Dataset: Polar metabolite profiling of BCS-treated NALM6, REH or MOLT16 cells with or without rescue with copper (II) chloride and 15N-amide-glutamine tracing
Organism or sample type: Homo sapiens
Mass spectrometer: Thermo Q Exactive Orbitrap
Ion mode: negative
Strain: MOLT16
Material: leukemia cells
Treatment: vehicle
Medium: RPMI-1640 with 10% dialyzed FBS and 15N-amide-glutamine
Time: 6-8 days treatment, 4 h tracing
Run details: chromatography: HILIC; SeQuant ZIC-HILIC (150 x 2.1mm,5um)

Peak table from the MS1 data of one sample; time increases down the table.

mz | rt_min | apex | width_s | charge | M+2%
335.063 | 9.03 | 7.9e5 | 15 | - | -
169.063 | 9.03 | 7.3e5 | 16 | - | -
102.020 | 9.03 | 5.1e5 | 28 | - | -
401.058 | 9.03 | 4.4e5 | 13 | - | -
258.986 | 9.03 | 4.4e5 | 6 | - | -
465.070 | 9.03 | 3.9e5 | 11 | - | -
321.081 | 9.03 | 3.4e5 | 19 | - | -
122.993 | 9.03 | 3.2e5 | 26 | - | -
379.033 | 9.03 | 3.2e5 | 10 | - | -
74.025 | 9.03 | 2.9e5 | 28 | - | -
259.978 | 9.03 | 2.8e5 | 6 | - | -
407.064 | 9.03 | 2.4e5 | 7 | - | -
116.037 | 9.03 | 2.1e5 | 19 | - | -
216.033 | 9.03 | 1.4e5 | 7 | - | -
121.013 | 9.03 | 1.4e5 | 7 | - | -
99.009 | 9.05 | 1.7e6 | 9 | - | -
76.970 | 9.05 | 5.5e5 | 31 | - | -
80.965 | 9.05 | 5.5e5 | 31 | - | -
200.999 | 9.05 | 3.8e5 | 29 | - | -
345.028 | 9.05 | 3.4e5 | 16 | - | -
144.032 | 9.05 | 3.2e5 | 13 | - | -
110.026 | 9.05 | 3.2e5 | 26 | - | -
384.051 | 9.05 | 2.6e5 | 9 | - | -
109.042 | 9.05 | 2.6e5 | 18 | - | -
86.025 | 9.05 | 2.4e5 | 34 | - | -
266.089 | 9.05 | 2.3e5 | 9 | - | -
136.042 | 9.05 | 2.0e5 | 23 | - | -
454.057 | 9.05 | 1.9e5 | 16 | - | -
146.047 | 9.05 | 1.8e5 | 9 | - | -
320.965 | 9.05 | 1.6e5 | 16 | - | -
445.044 | 9.07 | 1.8e5 | 8 | - | -
245.031 | 9.08 | 2.3e6 | 16 | 1 | -
391.033 | 9.08 | 1.5e6 | 9 | 1 | -
540.055 | 9.08 | 1.1e6 | 10 | 1 | -
363.038 | 9.08 | 1.0e6 | 10 | 1 | -
409.044 | 9.08 | 6.2e5 | 9 | 1 | -
137.037 | 9.08 | 5.1e5 | 12 | - | -
149.037 | 9.08 | 4.9e5 | 13 | - | -
408.060 | 9.08 | 4.4e5 | 9 | 1 | -
436.082 | 9.08 | 3.7e5 | 16 | - | -
405.029 | 9.08 | 3.2e5 | 6 | - | -
96.978 | 9.08 | 3.0e5 | 26 | - | -
126.021 | 9.08 | 2.9e5 | 28 | - | -
362.042 | 9.08 | 2.7e5 | 7 | - | -
336.047 | 9.08 | 1.7e5 | 9 | - | -
408.048 | 9.08 | 1.7e5 | 10 | - | -
471.026 | 9.08 | 1.6e5 | 6 | - | -
71.014 | 9.10 | 1.7e6 | 13 | - | -
348.063 | 9.10 | 9.0e5 | 6 | - | -
112.990 | 9.10 | 8.7e5 | 12 | - | -
389.034 | 9.10 | 7.2e5 | 8 | - | -
390.037 | 9.10 | 5.5e5 | 12 | - | -
383.986 | 9.10 | 4.3e5 | 11 | 1 | -
278.999 | 9.10 | 3.5e5 | 7 | - | -
421.063 | 9.10 | 3.3e5 | 8 | - | -
316.036 | 9.10 | 2.9e5 | 4 | - | -
333.028 | 9.10 | 2.9e5 | 10 | - | -
123.058 | 9.10 | 2.5e5 | 23 | - | -
251.078 | 9.10 | 2.3e5 | 23 | - | -
115.042 | 9.10 | 2.1e5 | 22 | - | -
325.998 | 9.10 | 1.6e5 | 16 | - | -
279.084 | 9.10 | 1.5e5 | 6 | - | -
449.075 | 9.12 | 8.6e5 | 6 | 1 | -
347.043 | 9.12 | 8.0e5 | 6 | 1 | -
317.033 | 9.12 | 5.8e5 | 10 | - | -
390.050 | 9.12 | 4.7e5 | 10 | - | -
461.075 | 9.12 | 2.7e5 | 11 | - | -
363.057 | 9.12 | 2.0e5 | 12 | - | -
327.035 | 9.12 | 1.5e5 | 7 | - | -
128.050 | 9.12 | 1.7e6 | 13 | - | -
89.025 | 9.12 | 1.7e6 | 15 | - | -
387.038 | 9.12 | 8.7e5 | 7 | - | -
151.053 | 9.12 | 7.4e5 | 13 | - | -
563.949 | 9.12 | 6.1e5 | 20 | - | -
361.023 | 9.12 | 4.3e5 | 9 | - | -
128.001 | 9.12 | 4.2e5 | 28 | - | -
148.035 | 9.12 | 3.9e5 | 26 | - | -
95.980 | 9.12 | 3.6e5 | 31 | - | -
131.000 | 9.12 | 3.6e5 | 10 | - | -
394.052 | 9.12 | 3.4e5 | 4 | - | -
448.079 | 9.12 | 3.0e5 | 6 | - | -
232.984 | 9.12 | 2.4e5 | 4 | - | -
394.064 | 9.12 | 2.4e5 | 6 | - | -
334.089 | 9.12 | 2.2e5 | 4 | - | -
395.084 | 9.12 | 2.1e5 | 6 | - | -
435.092 | 9.12 | 1.9e5 | 3 | - | -
357.028 | 9.12 | 1.8e5 | 19 | - | -
519.076 | 9.12 | 1.8e5 | 10 | - | -
336.058 | 9.12 | 1.8e5 | 4 | - | -
290.089 | 9.12 | 1.8e5 | 10 | - | -
237.126 | 9.12 | 1.7e5 | 3 | - | -
471.100 | 9.12 | 1.7e5 | 6 | - | -
360.027 | 9.12 | 1.7e5 | 6 | - | -
393.069 | 9.12 | 1.6e5 | 4 | - | -
409.009 | 9.12 | 1.5e5 | 7 | - | -
262.065 | 9.12 | 1.4e5 | 10 | - | -
429.049 | 9.14 | 5.4e5 | 7 | - | -
390.999 | 9.14 | 2.7e5 | 6 | - | -
386.043 | 9.14 | 1.8e5 | 9 | - | -
619.098 | 9.14 | 1.7e5 | 10 | - | -
